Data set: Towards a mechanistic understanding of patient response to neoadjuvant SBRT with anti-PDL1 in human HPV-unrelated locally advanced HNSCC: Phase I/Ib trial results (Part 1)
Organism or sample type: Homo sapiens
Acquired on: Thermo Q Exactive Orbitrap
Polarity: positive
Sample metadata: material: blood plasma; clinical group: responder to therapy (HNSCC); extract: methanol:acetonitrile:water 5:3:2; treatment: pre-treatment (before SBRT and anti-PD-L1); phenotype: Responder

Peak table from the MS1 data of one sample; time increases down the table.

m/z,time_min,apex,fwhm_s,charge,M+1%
111.985,0.80,8.7e4,2,-,-
379.899,0.80,8.6e4,3,-,-
199.988,0.80,6.8e4,2,-,-
300.946,0.80,5.2e4,2,-,-
190.987,0.80,5.2e4,2,-,-
149.940,0.80,5.1e4,3,-,-
171.993,0.80,4.4e4,2,-,-
234.951,0.80,4.2e4,2,-,-
141.982,0.80,3.7e4,2,-,-
176.972,0.80,3.4e4,2,-,-
131.930,0.80,3.1e4,2,-,-
381.896,0.80,2.9e4,2,-,-
339.881,0.80,2.9e4,2,-,-
298.949,0.81,1.9e5,3,-,-
143.950,0.81,4.9e4,2,-,-
335.977,0.82,2.6e5,3,-,-
332.977,0.82,2.4e5,3,1,15
299.933,0.82,1.7e5,3,-,-
232.953,0.82,1.2e5,3,-,-
233.982,0.82,9.9e4,2,-,-
309.961,0.82,9.4e4,1,-,-
279.927,0.82,8.0e4,3,-,-
321.998,0.82,7.9e4,2,-,-
276.986,0.82,7.2e4,2,-,-
317.899,0.82,5.8e4,3,-,-
217.971,0.82,5.8e4,3,-,-
334.925,0.82,5.6e4,2,-,-
304.938,0.82,5.2e4,2,-,-
263.956,0.82,4.6e4,3,-,-
319.896,0.82,4.3e4,1,-,-
277.972,0.82,4.2e4,2,-,-
201.956,0.82,3.2e5,3,-,-
240.987,0.82,2.4e5,2,-,-
166.053,0.82,2.2e5,7,-,-
490.975,0.82,2.1e5,1,-,-
495.931,0.82,2.1e5,1,-,-
517.899,0.82,2.1e5,2,-,-
429.025,0.82,1.9e5,2,-,-
519.896,0.82,1.7e5,2,-,-
182.985,0.82,1.3e5,3,-,-
325.872,0.82,1.1e5,3,-,-
272.007,0.82,1.1e5,2,-,-
327.869,0.82,1.0e5,3,-,-
140.071,0.82,8.8e4,17,-,-
366.898,0.82,4.9e4,2,-,-
261.009,0.82,3.8e4,1,-,-
192.069,0.82,3.5e4,4,-,-
368.896,0.82,3.4e4,2,-,-
82.066,0.82,3.1e4,6,-,-
199.133,0.82,2.9e4,7,-,-
535.949,0.83,1.8e5,3,1,19
305.967,0.83,7.9e4,10,-,-
874.936,0.83,6.9e4,1,-,-
347.977,0.83,6.9e4,3,-,-
718.887,0.83,6.1e4,1,-,-
183.138,0.83,4.9e4,57,-,-
424.011,0.83,4.8e4,8,-,-
200.128,0.83,4.5e4,4,-,-
121.101,0.83,3.3e4,8,-,-
415.964,0.83,2.5e5,2,-,-
459.954,0.83,1.9e5,2,1,25
629.999,0.83,1.9e5,3,-,-
647.025,0.83,1.4e5,3,-,-
391.987,0.83,1.3e5,3,-,-
219.123,0.83,1.3e5,53,-,-
252.972,0.83,1.3e5,2,-,-
651.981,0.83,1.2e5,2,-,-
839.052,0.83,9.9e4,2,-,-
492.899,0.83,7.8e4,2,-,-
328.983,0.83,7.5e4,9,-,-
682.909,0.83,6.6e4,2,1,65
167.081,0.83,4.1e4,11,-,-
446.894,0.83,4.1e4,2,-,-
181.122,0.83,4.0e4,10,-,-
406.138,0.83,3.7e4,9,-,-
194.081,0.83,3.3e4,6,-,-
224.128,0.83,2.7e4,3,-,-
786.141,0.84,3.3e5,2,1,25
180.029,0.84,2.4e5,4,-,-
125.024,0.84,2.1e5,3,-,-
594.114,0.84,2.0e5,2,-,-
171.029,0.84,1.8e5,3,-,-
216.050,0.84,1.7e5,3,-,-
599.057,0.84,1.6e5,4,1,42
165.039,0.84,8.8e4,2,-,-
807.061,0.84,8.7e4,5,-,-
299.079,0.84,8.4e4,4,-,-
189.039,0.84,7.1e4,3,-,-
631.192,0.84,6.6e4,5,-,-
291.011,0.84,5.3e4,3,-,-
704.211,0.84,4.2e4,16,-,-
195.102,0.84,4.2e4,9,-,-
126.092,0.84,3.6e4,13,-,-
196.096,0.84,2.3e4,2,-,-
407.030,0.84,3.3e5,6,1,24
152.034,0.84,2.9e5,4,-,-
211.058,0.84,2.9e5,3,-,-
440.981,0.84,2.4e5,5,1,28
404.034,0.84,2.2e5,3,2,32
198.040,0.84,1.3e5,3,-,-
115.003,0.84,9.7e4,4,-,-
207.050,0.84,8.8e4,3,-,-
119.034,0.84,6.2e4,3,-,-
169.097,0.84,5.8e4,6,-,-
601.045,0.84,5.1e4,3,-,-
469.999,0.84,4.8e4,5,-,-
161.044,0.84,4.8e4,3,-,-
294.101,0.84,4.5e4,5,-,-
84.021,0.84,3.9e4,3,-,-
134.045,0.84,3.5e4,5,-,-
234.060,0.85,2.8e5,4,-,-
123.044,0.85,2.3e5,6,-,-
324.129,0.85,2.2e5,7,-,-
631.006,0.85,1.5e5,4,1,31
385.061,0.85,1.4e5,3,-,-
433.978,0.85,1.2e5,5,-,-
235.092,0.85,9.3e4,9,-,-
315.093,0.85,7.2e4,6,-,-
374.108,0.85,5.8e4,4,-,-
101.024,0.85,5.1e4,3,-,-
520.984,0.85,5.0e4,7,-,-
106.050,0.85,4.8e4,5,-,-
141.055,0.85,4.6e4,12,-,-
667.175,0.85,4.5e4,5,-,-
237.221,0.85,4.4e4,5,-,-
204.087,0.85,3.7e4,7,-,-
198.992,0.85,3.3e4,7,-,-
130.123,0.85,3.1e4,3,-,-
212.509,0.85,2.2e5,8,-,-
208.367,0.85,7.4e4,4,-,-
199.169,0.85,4.4e4,64,-,-
211.774,0.86,7.7e4,4,-,-
233.022,0.86,4.1e4,6,-,-
451.988,0.86,4.0e4,4,-,-
174.112,0.86,3.9e4,2,-,-
150.027,0.86,3.5e4,14,-,-
131.070,0.86,2.8e4,4,-,-
128.034,0.86,2.6e4,3,-,-
189.005,0.87,1.1e5,8,-,-
119.049,0.87,8.8e4,6,-,-
216.791,0.87,5.7e4,4,-,-
162.058,0.87,4.6e4,3,-,-
225.184,0.87,3.0e4,4,-,-
165.091,0.87,2.6e4,3,-,-
616.038,0.87,1.5e5,5,1,28
269.211,0.87,6.6e4,59,-,-
197.006,0.87,4.7e4,3,-,-
209.154,0.87,4.2e4,12,-,-
482.154,0.87,3.6e4,3,-,-
144.138,0.87,3.5e4,4,-,-
268.946,0.87,3.4e4,3,-,-
168.102,0.87,3.4e4,4,-,-
257.046,0.87,3.3e4,2,-,-
357.067,0.87,3.3e4,3,-,-
137.071,0.87,2.8e4,3,-,-
133.100,0.87,2.7e4,3,-,-
211.133,0.87,2.1e4,3,-,-
232.521,0.88,2.4e5,8,-,-
213.263,0.88,5.7e4,3,-,-
166.058,0.88,5.6e4,6,-,-
287.149,0.88,4.7e4,11,-,-
411.023,0.88,4.5e4,6,-,-
197.153,0.88,4.4e4,49,-,-
611.166,0.88,3.1e4,2,-,-
154.518,0.88,1.0e5,6,-,-
113.108,0.88,2.8e4,3,-,-
113.096,0.88,2.3e4,2,-,-
121.065,0.89,2.5e4,4,-,-
211.169,0.91,2.6e4,3,-,-
204.520,0.91,3.7e4,2,-,-
199.133,0.91,2.7e4,3,-,-
166.026,0.93,2.3e5,5,-,-
204.019,0.93,1.3e5,8,-,-
428.978,0.93,1.1e5,8,-,-
229.155,0.93,8.4e4,14,-,-
281.008,0.93,8.1e4,6,-,-
291.976,0.93,3.9e4,3,-,-
313.034,0.94,5.9e4,4,-,-
329.006,0.94,4.2e4,8,-,-
228.232,0.94,2.9e4,4,-,-
181.026,0.94,8.8e4,10,-,-
162.058,0.94,7.4e4,9,-,-
281.051,0.94,6.1e4,42,-,-
199.046,0.94,4.5e4,8,-,-
209.023,0.94,3.0e4,3,-,-
235.003,0.95,9.1e4,7,-,-
177.534,0.95,7.3e4,4,-,-
226.084,0.95,7.0e4,7,-,-
289.980,0.95,6.8e4,6,-,-
256.030,0.95,6.8e4,4,-,-
136.507,0.95,6.7e4,4,-,-
332.978,0.95,6.0e4,11,-,-
332.119,0.95,5.7e4,24,-,-
186.131,0.95,4.3e4,9,-,-
168.013,0.95,4.2e4,6,-,-
85.029,0.95,2.5e5,9,-,-
262.998,0.95,1.9e5,8,-,-
272.007,0.95,1.8e5,4,-,-
429.025,0.95,1.7e5,7,-,-
276.986,0.95,1.4e5,7,-,-
145.513,0.95,1.3e5,8,-,-
97.029,0.95,9.9e4,3,-,-
83.050,0.95,8.5e4,10,-,-
261.009,0.95,7.6e4,5,-,-
85.066,0.95,7.2e4,12,-,-
583.208,0.95,6.5e4,40,-,-
177.087,0.95,6.5e4,17,-,-
134.018,0.95,5.8e4,4,-,-
332.206,0.95,4.7e4,23,-,-
107.086,0.95,4.3e4,3,-,-
318.013,0.95,3.8e4,8,-,-
85.040,0.95,3.7e4,16,-,-
121.040,0.95,3.5e4,3,-,-
94.066,0.96,3.2e5,4,-,-
445.120,0.96,3.2e5,4,1,33
389.111,0.96,2.9e5,53,1,34
167.055,0.96,2.8e5,40,-,-
116.107,0.96,2.7e5,6,-,-
126.092,0.96,2.6e5,4,-,-
95.061,0.96,2.6e5,4,-,-
98.061,0.96,2.4e5,5,-,-
101.060,0.96,2.4e5,6,-,-
519.139,0.96,2.3e5,4,-,-
135.080,0.96,2.2e5,3,-,-
125.060,0.96,1.9e5,4,-,-
139.075,0.96,1.6e5,7,-,-
123.092,0.96,1.6e5,4,-,-
149.045,0.96,1.4e5,38,-,-
155.070,0.96,1.3e5,5,-,-
97.065,0.96,1.1e5,5,-,-
115.076,0.96,1.1e5,7,-,-
134.060,0.96,1.0e5,4,-,-
86.007,0.96,9.8e4,1,-,-
125.096,0.96,9.6e4,5,-,-
536.165,0.96,9.3e4,3,-,-
137.060,0.96,9.0e4,11,-,-
81.034,0.96,8.6e4,6,-,-
144.138,0.96,8.6e4,7,-,-
151.075,0.96,7.5e4,13,-,-
131.090,0.96,7.3e4,4,-,-
161.071,0.96,7.1e4,5,-,-
120.045,0.96,6.4e4,5,-,-
139.112,0.96,6.4e4,7,-,-
509.189,0.96,5.9e4,16,-,-
122.097,0.96,5.7e4,7,-,-
109.065,0.96,5.4e4,9,-,-
153.127,0.96,4.9e4,56,-,-
185.154,0.96,3.9e4,12,-,-
129.091,0.96,3.8e4,9,-,-
435.170,0.96,3.7e4,3,-,-
96.056,0.97,1.2e5,4,-,-
108.081,0.97,1.1e5,4,-,-
136.039,0.97,5.2e4,7,-,-
171.138,0.97,3.9e4,59,-,-
207.033,0.97,4.4e4,10,-,-
480.157,0.98,1.8e5,7,-,-
299.061,0.98,1.0e5,61,-,-
557.173,0.98,5.4e4,57,-,-
482.154,0.98,4.5e4,5,-,-
224.063,0.98,1.6e5,67,-,-
593.157,0.98,8.4e4,8,1,46
213.185,0.98,4.8e4,63,-,-
222.112,0.98,4.3e4,3,-,-
148.039,0.98,3.9e4,5,-,-
595.135,0.98,3.5e4,5,-,-
141.091,0.99,1.1e5,11,-,-
157.086,0.99,7.1e4,7,-,-
157.122,0.99,5.2e4,47,-,-
151.112,0.99,5.1e4,42,-,-
262.038,0.99,4.5e4,4,-,-
187.133,0.99,3.5e4,4,-,-
128.107,1.00,3.3e5,5,-,-
151.096,1.00,3.1e5,53,-,-
108.045,1.00,2.8e5,9,-,-
138.055,1.00,2.6e5,12,-,-
69.046,1.00,2.5e5,9,-,-
152.071,1.00,2.3e5,14,-,-
137.071,1.00,2.1e5,4,-,-
139.050,1.00,1.9e5,19,-,-
156.102,1.00,1.7e5,6,-,-
180.102,1.00,1.6e5,5,-,-
130.123,1.00,1.3e5,6,-,-
180.065,1.00,1.3e5,4,-,-
100.113,1.00,1.2e5,8,-,-
139.087,1.00,1.2e5,7,-,-
133.076,1.00,1.1e5,4,-,-
138.066,1.00,1.1e5,8,-,-
113.024,1.00,1.1e5,5,-,-
151.087,1.00,1.1e5,5,-,-
170.117,1.00,1.0e5,6,-,-
170.081,1.00,1.0e5,19,-,-
167.070,1.00,9.7e4,9,-,-
194.118,1.00,9.0e4,13,-,-
119.061,1.00,8.0e4,6,-,-
150.055,1.00,7.8e4,7,-,-
110.072,1.00,7.7e4,6,-,-
182.118,1.00,7.2e4,7,-,-
447.117,1.00,7.1e4,5,-,-
165.102,1.00,6.7e4,4,-,-
169.122,1.00,6.5e4,55,-,-
156.138,1.00,6.4e4,4,-,-
146.060,1.00,6.4e4,9,-,-
99.081,1.00,6.3e4,9,-,-
208.097,1.00,5.9e4,7,-,-
72.045,1.00,5.9e4,24,-,-
194.081,1.00,5.9e4,14,-,-
115.087,1.00,5.8e4,13,-,-
264.180,1.00,5.7e4,12,-,-
162.055,1.00,5.7e4,6,-,-
120.056,1.00,5.2e4,17,-,-
152.082,1.00,5.0e4,12,-,-
131.070,1.00,4.8e4,16,-,-
165.091,1.00,4.7e4,14,-,-
134.071,1.00,4.2e4,12,-,-
114.128,1.00,4.0e4,2,-,-
185.117,1.00,4.0e4,36,-,-
199.133,1.00,3.9e4,3,-,-
157.050,1.00,3.8e4,3,-,-
188.128,1.00,3.5e4,2,-,-
73.066,1.00,3.5e4,20,-,-
163.075,1.00,3.4e4,5,-,-
179.107,1.00,3.2e4,5,-,-
125.071,1.00,3.4e5,9,-,-
103.039,1.00,3.0e5,4,-,-
140.071,1.00,2.6e5,4,-,-
114.055,1.00,2.3e5,52,-,-
84.056,1.00,1.8e5,62,-,-
142.086,1.00,1.8e5,7,-,-
142.123,1.00,1.7e5,5,-,-
112.040,1.00,1.6e5,13,-,-
109.029,1.00,1.5e5,5,-,-
172.097,1.00,1.2e5,11,-,-
178.086,1.00,1.1e5,9,-,-
103.051,1.00,1.1e5,57,-,-
109.102,1.00,1.1e5,63,-,-
158.118,1.00,1.1e5,7,-,-
155.107,1.00,1.0e5,47,-,-
111.092,1.00,9.4e4,12,-,-
124.051,1.00,9.4e4,18,-,-
156.065,1.00,8.1e4,18,-,-
168.065,1.00,8.1e4,33,-,-
298.082,1.00,7.5e4,39,-,-
81.071,1.00,7.4e4,15,-,-
184.097,1.00,6.8e4,10,-,-
173.117,1.00,6.1e4,7,-,-
158.154,1.00,6.1e4,15,-,-
196.133,1.00,5.0e4,6,-,-
140.034,1.00,4.9e4,36,-,-
159.065,1.00,4.8e4,10,-,-
192.102,1.00,4.7e4,4,-,-
165.066,1.00,4.3e4,12,-,-
181.097,1.00,4.3e4,16,-,-
71.050,1.00,4.3e4,13,-,-
163.087,1.00,4.3e4,14,-,-
184.133,1.00,4.1e4,9,-,-
214.122,1.00,3.9e4,19,-,-
172.170,1.00,3.8e4,3,-,-
163.050,1.00,3.7e4,10,-,-
181.122,1.00,3.6e4,53,-,-
667.176,1.00,3.6e4,9,-,-
195.088,1.01,2.0e5,10,-,-
164.071,1.01,1.1e5,6,-,-
117.055,1.01,1.0e5,48,-,-
89.060,1.01,9.8e4,19,-,-
168.102,1.01,9.8e4,6,-,-
100.040,1.01,9.6e4,45,-,-
116.053,1.01,8.0e4,11,-,-
95.086,1.01,6.9e4,44,-,-
107.071,1.01,5.4e4,8,-,-
89.072,1.01,4.7e4,12,-,-
185.081,1.01,4.6e4,18,-,-
127.112,1.01,4.4e4,35,-,-
166.050,1.01,4.4e4,40,-,-
159.102,1.01,3.6e4,3,-,-
113.071,1.02,3.3e5,45,-,-
75.056,1.02,2.2e5,50,-,-
99.056,1.02,1.6e5,45,-,-
218.139,1.02,1.4e5,7,-,-
158.081,1.02,1.2e5,21,-,-
154.050,1.02,1.2e5,9,-,-
127.087,1.02,9.4e4,12,-,-
315.080,1.02,9.3e4,8,-,-
174.149,1.02,8.7e4,38,-,-
174.112,1.02,7.8e4,11,-,-
240.180,1.02,7.8e4,19,-,-
100.051,1.02,5.7e4,44,-,-
186.112,1.02,5.6e4,8,-,-
183.102,1.02,5.0e4,23,-,-
135.102,1.02,5.0e4,9,-,-
118.050,1.02,4.3e4,39,-,-
183.113,1.02,4.0e4,9,-,-
186.149,1.02,3.5e4,3,-,-
200.201,1.02,3.0e4,3,-,-
102.536,1.02,1.2e5,6,-,-
656.225,1.02,7.1e4,20,-,-
196.154,1.02,5.8e4,16,-,-
141.102,1.02,5.2e4,17,-,-
335.977,1.02,4.6e4,14,-,-
85.077,1.03,2.1e5,41,-,-
140.070,1.03,1.4e5,2,-,-
